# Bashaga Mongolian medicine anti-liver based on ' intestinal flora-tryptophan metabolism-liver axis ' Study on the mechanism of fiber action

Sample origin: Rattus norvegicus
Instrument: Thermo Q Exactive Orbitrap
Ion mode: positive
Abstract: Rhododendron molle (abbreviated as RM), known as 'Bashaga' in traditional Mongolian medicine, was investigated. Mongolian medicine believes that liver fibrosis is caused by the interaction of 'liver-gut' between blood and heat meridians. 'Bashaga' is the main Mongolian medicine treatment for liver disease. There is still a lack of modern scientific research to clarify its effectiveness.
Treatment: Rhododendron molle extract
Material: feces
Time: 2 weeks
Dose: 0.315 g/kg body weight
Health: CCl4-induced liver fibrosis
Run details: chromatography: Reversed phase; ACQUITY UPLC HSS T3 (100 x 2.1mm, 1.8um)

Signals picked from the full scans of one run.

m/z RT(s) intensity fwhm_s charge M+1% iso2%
341.2660 609 2.2e6 9 - - -
419.3249 609 1.6e6 9 - - -
363.3104 609 1.4e6 9 - - -
385.2921 609 1.4e6 9 - - -
297.2402 609 1.3e6 9 - - -
397.3427 609 1.3e6 11 1 23 -
415.3203 609 1.1e6 13 1 26 -
380.3367 609 9.9e5 9 - - -
395.2946 609 7.3e5 9 - - -
335.2576 609 3.7e5 19 - - -
371.3153 609 2.4e5 24 - - -
305.2470 609 2.4e5 45 - - -
572.3659 609 2.1e5 13 - - -
214.2529 609 1.9e5 15 - - -
526.3946 611 1.9e6 9 1 31 -
421.3097 611 1.9e6 9 1 29 -
455.3138 611 1.1e6 15 1 32 -
110.5220 611 8.4e5 15 - - -
376.2843 611 8.1e5 11 - - -
282.9102 611 3.0e5 56 - - -
663.5159 611 2.5e5 19 - - -
446.3260 613 2.1e6 17 1 33 -
335.1512 613 1.2e6 9 - - -
471.3463 613 1.1e6 9 - - -
663.4797 613 9.1e5 13 1 40 -
495.3442 613 8.6e5 9 - - -
631.4538 613 8.0e5 15 - - -
417.2432 613 6.5e5 24 2 52 -
337.1466 613 5.6e5 6 - - -
425.3781 613 4.2e5 17 - - -
155.9934 613 3.4e5 11 - - -
627.4220 613 2.7e5 17 - - -
631.3585 613 2.6e5 67 - - -
443.3881 613 2.5e5 11 - - -
833.4780 613 2.1e5 13 - - -
482.3685 616 2.4e6 11 - - -
441.3365 616 1.8e6 13 1 37 -
467.3268 616 1.4e6 6 1 32 -
423.3256 616 9.1e5 13 - - -
219.1742 616 8.6e5 11 - - -
245.1898 616 8.4e5 9 - - -
423.2893 616 7.8e5 9 - - -
381.3148 616 7.4e5 11 - - -
487.3235 616 7.4e5 9 - - -
352.3207 616 6.2e5 13 - - -
307.2247 616 5.7e5 9 - - -
313.2531 616 3.7e5 9 - - -
273.2208 616 3.5e5 6 - - -
326.2691 616 3.3e5 11 - - -
130.1637 616 3.2e5 54 - - -
445.2772 616 2.8e5 50 - - -
559.3964 616 2.4e5 58 - - -
285.2211 616 2.4e5 15 - - -
633.4690 618 2.0e6 9 - - -
112.5197 618 9.0e5 22 - - -
179.1430 618 8.9e5 11 - - -
307.2740 618 6.0e5 13 - - -
207.1744 618 5.7e5 11 - - -
112.5181 618 5.1e5 11 - - -
193.1587 618 4.6e5 21 - - -
215.1793 618 3.5e5 17 - - -
231.1744 618 3.3e5 11 - - -
249.2575 618 3.0e5 13 - - -
165.1275 618 2.7e5 13 - - -
259.2055 618 2.7e5 9 - - -
432.2663 618 2.6e5 26 - - -
465.1648 618 2.3e5 28 - - -
107.0859 618 2.0e5 11 - - -
479.3494 618 1.9e5 19 - - -
438.3422 620 2.5e6 11 - - -
407.3304 620 1.4e6 11 - - -
412.2877 620 1.3e6 11 - - -
122.0967 620 1.0e6 239 - - -
443.2975 620 7.8e5 9 - - -
225.6187 620 6.3e5 11 - - -
398.3861 620 4.8e5 39 - - -
130.1642 620 4.7e5 43 - - -
374.3031 620 3.3e5 17 - - -
100.9570 620 2.9e5 43 - - -
117.9598 620 2.9e5 64 - - -
111.0246 620 2.6e5 23 - - -
286.9062 620 1.9e5 52 - - -
602.4318 622 1.4e6 11 - - -
111.5193 622 1.1e6 47 - - -
165.0911 622 1.0e6 11 - - -
427.3027 622 1.0e6 13 - - -
291.2317 622 4.2e5 19 - - -
108.5179 622 3.8e5 62 - - -
100.0144 622 2.2e5 41 - - -
385.3463 624 2.4e6 9 1 25 -
457.3675 624 1.9e6 9 1 27 -
441.2995 624 1.9e6 9 - - -
399.2714 624 1.7e6 11 1 17 -
328.2844 624 1.6e6 6 - - -
191.1066 624 1.3e6 11 - - -
425.3046 624 1.1e6 9 - - -
445.1196 624 7.5e5 6 - - -
151.0754 624 7.3e5 15 - - -
533.2924 624 2.0e5 17 - - -
587.3825 624 1.9e5 19 - - -
